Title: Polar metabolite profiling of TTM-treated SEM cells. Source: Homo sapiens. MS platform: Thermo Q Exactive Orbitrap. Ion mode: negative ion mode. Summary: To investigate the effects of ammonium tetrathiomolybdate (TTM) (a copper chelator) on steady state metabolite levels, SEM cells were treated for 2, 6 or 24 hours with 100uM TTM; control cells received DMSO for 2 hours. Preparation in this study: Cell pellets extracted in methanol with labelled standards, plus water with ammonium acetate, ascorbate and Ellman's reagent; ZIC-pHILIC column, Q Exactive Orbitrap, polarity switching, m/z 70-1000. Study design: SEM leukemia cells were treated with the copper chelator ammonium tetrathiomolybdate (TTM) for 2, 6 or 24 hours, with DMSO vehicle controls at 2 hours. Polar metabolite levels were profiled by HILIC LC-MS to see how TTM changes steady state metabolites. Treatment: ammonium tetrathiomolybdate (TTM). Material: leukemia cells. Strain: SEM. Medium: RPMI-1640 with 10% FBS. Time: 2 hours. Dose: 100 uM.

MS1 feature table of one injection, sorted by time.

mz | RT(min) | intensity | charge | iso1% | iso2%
270.061 | 9.47 | 8.4e5 | - | - | -
381.067 | 9.47 | 7.0e5 | - | - | -
444.078 | 9.47 | 6.9e5 | - | - | -
344.062 | 9.47 | 6.7e5 | - | - | -
202.011 | 9.47 | 6.6e5 | - | - | -
227.039 | 9.47 | 6.5e5 | - | - | -
185.986 | 9.47 | 5.0e5 | - | - | -
388.088 | 9.47 | 5.0e5 | - | - | -
372.074 | 9.47 | 5.0e5 | - | - | -
348.056 | 9.47 | 4.3e5 | - | - | -
377.053 | 9.47 | 4.2e5 | - | - | -
243.062 | 9.47 | 3.6e5 | - | - | -
109.029 | 9.47 | 3.6e5 | - | - | -
368.062 | 9.47 | 3.6e5 | - | - | -
74.025 | 9.49 | 3.6e6 | - | - | -
169.991 | 9.49 | 3.3e6 | - | - | -
449.074 | 9.49 | 2.9e6 | 1 | 17 | -
377.072 | 9.49 | 2.7e6 | 1 | 17 | 50
384.057 | 9.49 | 2.2e6 | - | - | -
350.975 | 9.49 | 2.1e6 | - | - | -
152.988 | 9.49 | 2.1e6 | - | - | -
313.023 | 9.49 | 1.4e6 | - | - | -
240.051 | 9.49 | 1.3e6 | - | - | -
257.030 | 9.49 | 1.2e6 | - | - | -
301.056 | 9.49 | 1.1e6 | - | - | -
234.025 | 9.49 | 1.1e6 | - | - | -
359.062 | 9.49 | 1.1e6 | - | - | -
409.080 | 9.49 | 1.0e6 | - | - | -
411.104 | 9.49 | 9.8e5 | - | - | -
448.077 | 9.49 | 9.0e5 | - | - | -
419.083 | 9.49 | 8.4e5 | - | - | -
298.056 | 9.49 | 8.2e5 | - | - | -
190.035 | 9.49 | 7.8e5 | - | - | -
258.061 | 9.49 | 7.5e5 | - | - | -
346.078 | 9.49 | 7.4e5 | - | - | -
341.051 | 9.49 | 6.8e5 | - | - | -
408.115 | 9.49 | 6.1e5 | - | - | -
343.067 | 9.49 | 5.9e5 | - | - | -
435.077 | 9.49 | 5.7e5 | - | - | -
283.045 | 9.49 | 5.2e5 | - | - | -
374.073 | 9.49 | 5.0e5 | - | - | -
224.020 | 9.49 | 5.0e5 | - | - | -
371.062 | 9.49 | 4.9e5 | - | - | -
373.078 | 9.49 | 4.9e5 | - | - | -
235.009 | 9.49 | 4.9e5 | - | - | -
420.096 | 9.49 | 4.7e5 | - | - | -
215.056 | 9.49 | 4.7e5 | - | - | -
523.110 | 9.49 | 4.7e5 | - | - | -
311.041 | 9.49 | 4.5e5 | - | - | -
296.041 | 9.49 | 4.4e5 | - | - | -
355.067 | 9.49 | 4.3e5 | - | - | -
312.072 | 9.49 | 4.3e5 | - | - | -
348.074 | 9.49 | 4.3e5 | - | - | -
404.083 | 9.49 | 3.9e5 | - | - | -
352.068 | 9.49 | 3.6e5 | - | - | -
229.958 | 9.49 | 3.6e5 | - | - | -
425.093 | 9.49 | 3.4e5 | - | - | -
428.083 | 9.49 | 3.2e5 | - | - | -
315.071 | 9.49 | 3.0e5 | - | - | -
361.058 | 9.49 | 3.0e5 | - | - | -
100.985 | 9.49 | 3.0e5 | - | - | -
152.059 | 9.51 | 2.4e6 | - | - | -
321.046 | 9.51 | 2.1e6 | - | - | -
356.062 | 9.51 | 1.8e6 | 1 | 23 | -
337.077 | 9.51 | 1.8e6 | - | - | -
271.045 | 9.51 | 1.6e6 | - | - | -
361.077 | 9.51 | 1.5e6 | - | - | -
173.009 | 9.51 | 1.4e6 | - | - | -
249.061 | 9.51 | 1.2e6 | - | - | -
345.046 | 9.51 | 1.1e6 | - | - | -
351.057 | 9.51 | 1.1e6 | - | - | -
351.073 | 9.51 | 1.0e6 | - | - | -
282.061 | 9.51 | 9.3e5 | - | - | -
395.083 | 9.51 | 9.1e5 | - | - | -
405.067 | 9.51 | 9.1e5 | - | - | -
339.057 | 9.51 | 8.9e5 | - | - | -
318.083 | 9.51 | 8.7e5 | - | - | -
216.051 | 9.51 | 8.5e5 | - | - | -
306.083 | 9.51 | 8.3e5 | - | - | -
154.999 | 9.51 | 7.8e5 | - | - | -
219.014 | 9.51 | 7.5e5 | - | - | -
139.040 | 9.51 | 7.5e5 | - | - | -
147.043 | 9.51 | 7.5e5 | - | - | -
337.041 | 9.51 | 7.4e5 | - | - | -
437.093 | 9.51 | 6.6e5 | - | - | -
241.035 | 9.51 | 6.2e5 | - | - | -
328.067 | 9.51 | 6.1e5 | - | - | -
417.067 | 9.51 | 5.5e5 | - | - | -
421.098 | 9.51 | 5.2e5 | - | - | -
330.083 | 9.51 | 5.2e5 | - | - | -
358.077 | 9.51 | 5.0e5 | - | - | -
248.058 | 9.51 | 4.7e5 | - | - | -
467.103 | 9.51 | 4.6e5 | - | - | -
285.061 | 9.51 | 4.5e5 | - | - | -
260.041 | 9.51 | 4.0e5 | - | - | -
280.067 | 9.51 | 3.8e5 | - | - | -
354.046 | 9.51 | 3.5e5 | - | - | -
264.044 | 9.51 | 3.3e5 | - | - | -
315.080 | 9.53 | 2.8e6 | - | - | -
381.104 | 9.53 | 2.7e6 | 1 | 20 | -
214.048 | 9.53 | 2.1e6 | - | - | -
309.046 | 9.53 | 1.9e6 | - | - | -
204.023 | 9.53 | 1.2e6 | - | - | -
329.112 | 9.53 | 1.1e6 | - | - | -
254.066 | 9.53 | 1.1e6 | - | - | -
322.077 | 9.53 | 9.0e5 | - | - | -
139.003 | 9.53 | 7.4e5 | - | - | -
364.088 | 9.53 | 6.7e5 | - | - | -
276.053 | 9.53 | 6.5e5 | - | - | -
401.072 | 9.53 | 6.2e5 | - | - | -
278.088 | 9.53 | 5.8e5 | - | - | -
376.088 | 9.53 | 5.2e5 | - | - | -
449.093 | 9.53 | 5.1e5 | - | - | -
223.024 | 9.53 | 4.6e5 | - | - | -
336.093 | 9.53 | 4.5e5 | - | - | -
208.046 | 9.53 | 4.4e5 | - | - | -
158.046 | 9.53 | 3.8e5 | - | - | -
345.082 | 9.53 | 3.7e5 | - | - | -
260.077 | 9.53 | 3.7e5 | - | - | -
385.041 | 9.53 | 3.6e5 | - | - | -
383.083 | 9.53 | 3.4e5 | - | - | -
342.083 | 9.53 | 3.3e5 | - | - | -
436.109 | 9.53 | 3.2e5 | - | - | -
242.067 | 9.53 | 3.1e5 | - | - | -
367.088 | 9.55 | 1.2e6 | - | - | -
218.067 | 9.55 | 1.2e6 | - | - | -
308.079 | 9.55 | 1.1e6 | - | - | -
387.057 | 9.55 | 7.2e5 | - | - | -
378.104 | 9.55 | 7.1e5 | - | - | -
385.060 | 9.55 | 4.3e5 | - | - | -
253.035 | 9.55 | 3.7e5 | - | - | -
235.065 | 9.55 | 3.4e5 | - | - | -
393.067 | 9.57 | 3.1e6 | 1 | 14 | -
273.025 | 9.57 | 2.2e6 | - | - | -
131.035 | 9.57 | 1.8e6 | - | - | -
192.051 | 9.57 | 1.7e6 | - | - | -
292.067 | 9.57 | 1.7e6 | - | - | -
227.019 | 9.57 | 1.6e6 | - | - | -
278.068 | 9.57 | 1.5e6 | - | - | -
314.051 | 9.57 | 1.4e6 | - | - | -
202.035 | 9.57 | 1.2e6 | - | - | -
375.057 | 9.57 | 1.2e6 | - | - | -
155.035 | 9.57 | 1.1e6 | - | - | -
391.088 | 9.57 | 1.1e6 | - | - | -
183.030 | 9.57 | 1.1e6 | - | - | -
272.041 | 9.57 | 9.7e5 | - | - | -
389.072 | 9.57 | 9.1e5 | - | - | -
239.019 | 9.57 | 8.8e5 | - | - | -
203.056 | 9.57 | 6.3e5 | - | - | -
137.024 | 9.57 | 6.1e5 | - | - | -
235.036 | 9.57 | 5.8e5 | - | - | -
284.041 | 9.57 | 5.6e5 | - | - | -
167.035 | 9.57 | 5.6e5 | - | - | -
306.064 | 9.57 | 5.3e5 | - | - | -
360.093 | 9.57 | 4.7e5 | - | - | -
283.009 | 9.57 | 4.4e5 | - | - | -
277.072 | 9.57 | 4.2e5 | - | - | -
200.028 | 9.57 | 4.1e5 | - | - | -
268.046 | 9.57 | 4.1e5 | - | - | -
280.046 | 9.57 | 3.8e5 | - | - | -
369.046 | 9.57 | 3.4e5 | - | - | -
465.088 | 9.57 | 3.4e5 | - | - | -
96.969 | 9.59 | 3.1e6 | - | - | -
153.019 | 9.59 | 1.3e6 | - | - | -
162.041 | 9.59 | 1.3e6 | - | - | -
267.014 | 9.59 | 1.2e6 | - | - | -
115.040 | 9.59 | 9.5e5 | - | - | -
288.072 | 9.59 | 7.9e5 | - | - | -
326.109 | 9.59 | 6.0e5 | - | - | -
331.030 | 9.59 | 4.9e5 | - | - | -
172.025 | 9.59 | 4.8e5 | - | - | -
220.082 | 9.59 | 4.1e5 | - | - | -
423.114 | 9.59 | 3.8e5 | - | - | -
156.030 | 9.59 | 3.6e5 | - | - | -
159.030 | 9.61 | 2.2e6 | - | - | -
243.050 | 9.61 | 8.3e5 | - | - | -
122.985 | 9.61 | 4.0e5 | - | - | -
303.081 | 9.61 | 3.8e5 | - | - | -
290.088 | 9.61 | 3.7e5 | - | - | -
394.099 | 9.61 | 3.3e5 | - | - | -
257.981 | 9.63 | 3.6e6 | - | - | -
234.061 | 9.63 | 3.4e6 | - | - | -
244.059 | 9.63 | 2.8e6 | - | - | -
130.051 | 9.63 | 2.1e6 | - | - | -
214.035 | 9.63 | 1.1e6 | - | - | -
403.051 | 9.63 | 1.1e6 | - | - | -
181.014 | 9.63 | 9.6e5 | - | - | -
396.970 | 9.63 | 8.6e5 | - | - | -
230.038 | 9.63 | 6.8e5 | - | - | -
397.099 | 9.63 | 5.2e5 | - | - | -
340.067 | 9.63 | 4.2e5 | - | - | -
409.079 | 9.63 | 4.1e5 | - | - | -
415.071 | 9.63 | 4.0e5 | - | - | -
186.040 | 9.63 | 3.4e5 | - | - | -
154.027 | 9.63 | 3.3e5 | - | - | -
222.033 | 9.63 | 3.0e5 | - | - | -
297.025 | 9.65 | 4.4e5 | - | - | -
169.050 | 9.65 | 3.4e5 | - | - | -
447.077 | 9.65 | 3.3e5 | - | - | -
361.041 | 9.66 | 2.9e5 | - | - | -
209.056 | 9.66 | 2.5e5 | - | - | -
137.040 | 9.68 | 2.0e6 | - | - | -
271.056 | 9.68 | 1.6e6 | - | - | -
686.123 | 9.68 | 7.3e5 | - | - | -
525.035 | 9.68 | 6.5e5 | - | - | -
254.030 | 9.68 | 4.6e5 | - | - | -
237.003 | 9.68 | 4.5e5 | - | - | -
238.035 | 9.68 | 3.9e5 | - | - | -
257.981 | 9.70 | 2.8e6 | - | - | -
168.043 | 9.70 | 4.4e5 | - | - | -
152.012 | 9.70 | 4.3e5 | - | - | -
453.088 | 9.70 | 4.2e5 | - | - | -
100.985 | 9.70 | 3.7e5 | - | - | -
260.992 | 9.70 | 3.6e5 | - | - | -
352.997 | 9.70 | 3.6e5 | - | - | -
461.093 | 9.70 | 3.2e5 | - | - | -
155.992 | 9.72 | 1.2e6 | - | - | -
272.054 | 9.72 | 7.2e5 | - | - | -
251.024 | 9.72 | 7.2e5 | - | - | -
334.058 | 9.72 | 5.3e5 | - | - | -
412.034 | 9.74 | 5.2e5 | - | - | -
122.024 | 9.74 | 4.8e5 | - | - | -
446.062 | 9.74 | 3.2e5 | - | - | -
397.057 | 9.74 | 2.8e5 | - | - | -
289.056 | 9.76 | 3.3e6 | - | - | -
363.037 | 9.76 | 2.1e6 | 1 | 13 | -
155.000 | 9.76 | 1.4e6 | - | - | -
465.069 | 9.76 | 1.3e6 | - | - | -
333.027 | 9.76 | 1.3e6 | - | - | -
113.024 | 9.76 | 9.7e5 | - | - | -
398.053 | 9.76 | 8.7e5 | - | - | -
95.980 | 9.76 | 8.2e5 | - | - | -
461.074 | 9.76 | 7.6e5 | - | - | -
362.041 | 9.76 | 6.8e5 | - | - | -
477.069 | 9.76 | 5.2e5 | - | - | -
475.053 | 9.76 | 4.7e5 | - | - | -
399.057 | 9.76 | 4.5e5 | - | - | -
493.063 | 9.76 | 4.2e5 | - | - | -
354.046 | 9.76 | 4.0e5 | - | - | -
463.053 | 9.76 | 2.7e5 | - | - | -
364.057 | 9.78 | 1.2e6 | - | - | -
374.086 | 9.78 | 1.1e6 | - | - | -
362.053 | 9.78 | 9.9e5 | - | - | -
447.058 | 9.78 | 8.9e5 | - | - | -
383.046 | 9.78 | 5.8e5 | - | - | -
361.057 | 9.78 | 4.6e5 | - | - | -
78.959 | 9.78 | 4.6e5 | - | - | -
717.065 | 9.78 | 3.4e5 | - | - | -
460.077 | 9.78 | 2.2e5 | - | - | -
425.003 | 9.80 | 2.4e6 | 1 | 16 | -
405.028 | 9.80 | 2.1e6 | 1 | 13 | -
390.036 | 9.80 | 1.3e6 | - | - | -
332.062 | 9.80 | 1.1e6 | 1 | 26 | -
213.001 | 9.80 | 8.9e5 | - | - | -
209.009 | 9.80 | 3.2e5 | - | - | -
467.103 | 9.80 | 3.0e5 | - | - | -
489.068 | 9.80 | 3.0e5 | - | - | -
118.004 | 9.80 | 2.7e5 | - | - | -
566.113 | 9.82 | 1.1e6 | - | - | -
118.998 | 9.82 | 9.5e5 | - | - | -
72.993 | 9.82 | 8.2e5 | - | - | -
294.993 | 9.82 | 6.4e5 | - | - | -
144.030 | 9.82 | 6.4e5 | - | - | -
290.059 | 9.82 | 4.0e5 | - | - | -
123.045 | 9.82 | 3.6e5 | - | - | -
217.016 | 9.82 | 3.3e5 | - | - | -
406.992 | 9.82 | 2.7e5 | - | - | -
363.073 | 9.84 | 1.5e6 | - | - | -
126.019 | 9.84 | 9.6e5 | - | - | -
421.003 | 9.84 | 3.2e5 | - | - | -
319.030 | 9.86 | 1.6e6 | - | - | -
230.030 | 9.86 | 1.4e6 | - | - | -
273.072 | 9.86 | 4.3e5 | - | - | -
309.063 | 9.88 | 2.1e6 | - | - | -
353.072 | 9.88 | 1.1e6 | - | - | -
97.029 | 9.88 | 6.2e5 | - | - | -
164.051 | 9.88 | 6.0e5 | - | - | -
189.004 | 9.88 | 3.5e5 | - | - | -
588.094 | 9.88 | 3.5e5 | - | - | -
222.033 | 9.88 | 3.4e5 | - | - | -
116.983 | 9.88 | 2.5e5 | - | - | -
487.098 | 9.88 | 2.2e5 | - | - | -
98.967 | 9.90 | 2.9e5 | - | - | -
135.945 | 9.90 | 2.2e5 | - | - | -
248.077 | 9.91 | 1.0e6 | - | - | -
469.083 | 9.91 | 4.4e5 | - | - | -
341.109 | 9.91 | 3.2e5 | - | - | -
204.051 | 9.93 | 1.4e6 | - | - | -
160.025 | 9.93 | 1.1e6 | - | - | -
218.066 | 9.93 | 7.5e5 | - | - | -
469.120 | 9.93 | 6.0e5 | - | - | -
111.045 | 9.93 | 5.7e5 | - | - | -
390.104 | 9.93 | 3.6e5 | - | - | -
378.066 | 9.93 | 3.6e5 | - | - | -
439.109 | 9.95 | 3.6e6 | 1 | 19 | -
125.024 | 9.95 | 2.8e6 | - | - | -
287.040 | 9.95 | 2.1e6 | 1 | 13 | -
329.051 | 9.95 | 1.9e6 | - | - | -
119.035 | 9.95 | 1.9e6 | - | - | -
357.046 | 9.95 | 1.8e6 | 1 | 16 | -
256.046 | 9.95 | 1.5e6 | - | - | -
285.025 | 9.95 | 1.2e6 | - | - | -
276.072 | 9.95 | 1.0e6 | - | - | -
356.062 | 9.95 | 1.0e6 | - | - | -
168.030 | 9.95 | 9.4e5 | - | - | -
220.046 | 9.95 | 8.8e5 | - | - | -
481.039 | 9.95 | 8.1e5 | - | - | -
442.120 | 9.95 | 6.7e5 | - | - | -
88.040 | 9.95 | 6.6e5 | - | - | -
116.035 | 9.95 | 4.8e5 | - | - | -
186.952 | 9.95 | 3.9e5 | - | - | -
253.035 | 9.95 | 3.6e5 | - | - | -
486.122 | 9.95 | 3.5e5 | - | - | -
186.004 | 9.95 | 3.1e5 | - | - | -
200.997 | 9.95 | 2.8e5 | - | - | -
133.014 | 9.97 | 3.7e6 | - | - | -
375.074 | 9.97 | 1.3e6 | - | - | -
164.049 | 9.97 | 3.9e5 | - | - | -
170.046 | 9.97 | 2.5e5 | - | - | -
309.063 | 9.99 | 2.6e6 | - | - | -
257.981 | 9.99 | 2.6e6 | - | - | -
278.057 | 9.99 | 1.7e6 | - | - | -
308.079 | 9.99 | 8.9e5 | - | - | -
347.122 | 9.99 | 6.7e5 | - | - | -
228.014 | 10.01 | 6.8e5 | - | - | -
194.038 | 10.01 | 6.2e5 | - | - | -
428.064 | 10.01 | 6.2e5 | 1 | 39 | -
338.089 | 10.01 | 4.6e5 | - | - | -
427.109 | 10.01 | 3.0e5 | - | - | -
330.055 | 10.01 | 3.0e5 | - | - | -
191.056 | 10.01 | 2.9e5 | - | - | -
347.041 | 10.01 | 2.8e5 | - | - | -
323.028 | 10.01 | 2.4e5 | - | - | -
278.088 | 10.01 | 2.4e5 | - | - | -
222.061 | 10.03 | 3.2e6 | 1 | 10 | -
414.067 | 10.03 | 1.8e6 | - | - | -
303.035 | 10.03 | 1.2e6 | - | - | -
302.533 | 10.03 | 9.9e5 | - | - | -
145.050 | 10.03 | 6.1e5 | - | - | -
348.056 | 10.03 | 4.4e5 | - | - | -
613.141 | 10.03 | 4.3e5 | - | - | -
425.093 | 10.03 | 4.1e5 | - | - | -
404.083 | 10.03 | 3.4e5 | - | - | -
447.077 | 10.03 | 3.2e5 | - | - | -
236.049 | 10.03 | 2.9e5 | - | - | -
465.088 | 10.03 | 2.3e5 | - | - | -
337.105 | 10.05 | 1.3e6 | - | - | -
286.056 | 10.05 | 7.9e5 | - | - | -
294.082 | 10.05 | 4.9e5 | - | - | -
336.109 | 10.05 | 4.8e5 | - | - | -
406.099 | 10.05 | 3.5e5 | - | - | -
441.088 | 10.05 | 3.1e5 | - | - | -
336.074 | 10.07 | 1.4e6 | - | - | -
423.078 | 10.07 | 1.3e6 | 1 | 17 | -
73.029 | 10.07 | 7.5e5 | - | - | -
186.038 | 10.07 | 7.4e5 | - | - | -
176.056 | 10.07 | 6.8e5 | - | - | -
268.030 | 10.07 | 6.0e5 | - | - | -
98.025 | 10.07 | 4.9e5 | - | - | -
225.040 | 10.07 | 4.4e5 | - | - | -
202.072 | 10.07 | 4.4e5 | - | - | -
435.094 | 10.07 | 4.2e5 | - | - | -
360.093 | 10.07 | 3.4e5 | - | - | -
373.077 | 10.07 | 3.0e5 | - | - | -
438.125 | 10.07 | 2.8e5 | - | - | -
157.050 | 10.07 | 2.7e5 | - | - | -
130.022 | 10.07 | 2.3e5 | - | - | -
219.014 | 10.09 | 1.0e6 | - | - | -
351.102 | 10.09 | 6.8e5 | - | - | -
335.077 | 10.09 | 4.6e5 | - | - | -
453.088 | 10.09 | 4.0e5 | - | - | -
392.083 | 10.09 | 3.6e5 | - | - | -
258.038 | 10.09 | 3.6e5 | - | - | -
264.044 | 10.09 | 3.5e5 | - | - | -
393.104 | 10.09 | 2.7e5 | - | - | -
123.009 | 10.09 | 2.7e5 | - | - | -
228.051 | 10.11 | 3.4e6 | 1 | 11 | -
252.072 | 10.11 | 2.4e6 | - | - | -
218.038 | 10.11 | 4.4e5 | - | - | -
362.072 | 10.11 | 4.0e5 | - | - | -
375.092 | 10.11 | 3.7e5 | - | - | -
416.083 | 10.11 | 3.1e5 | - | - | -
434.094 | 10.11 | 2.6e5 | - | - | -
280.067 | 10.13 | 3.0e6 | 1 | 9 | -
250.056 | 10.13 | 2.4e6 | 1 | 11 | -
363.056 | 10.13 | 1.9e6 | - | - | -
290.051 | 10.13 | 1.8e6 | 1 | 22 | -
316.067 | 10.13 | 1.5e6 | - | - | -
337.058 | 10.13 | 6.8e5 | - | - | -
185.045 | 10.13 | 6.6e5 | - | - | -
386.073 | 10.13 | 5.9e5 | - | - | -
351.074 | 10.13 | 4.5e5 | - | - | -
297.882 | 10.13 | 3.6e5 | - | - | -
213.004 | 10.13 | 3.3e5 | - | - | -
398.072 | 10.13 | 3.2e5 | - | - | -
394.099 | 10.13 | 3.2e5 | - | - | -
400.069 | 10.13 | 2.8e5 | - | - | -
151.040 | 10.13 | 2.7e5 | - | - | -
260.049 | 10.13 | 2.6e5 | - | - | -
200.056 | 10.13 | 2.3e5 | - | - | -
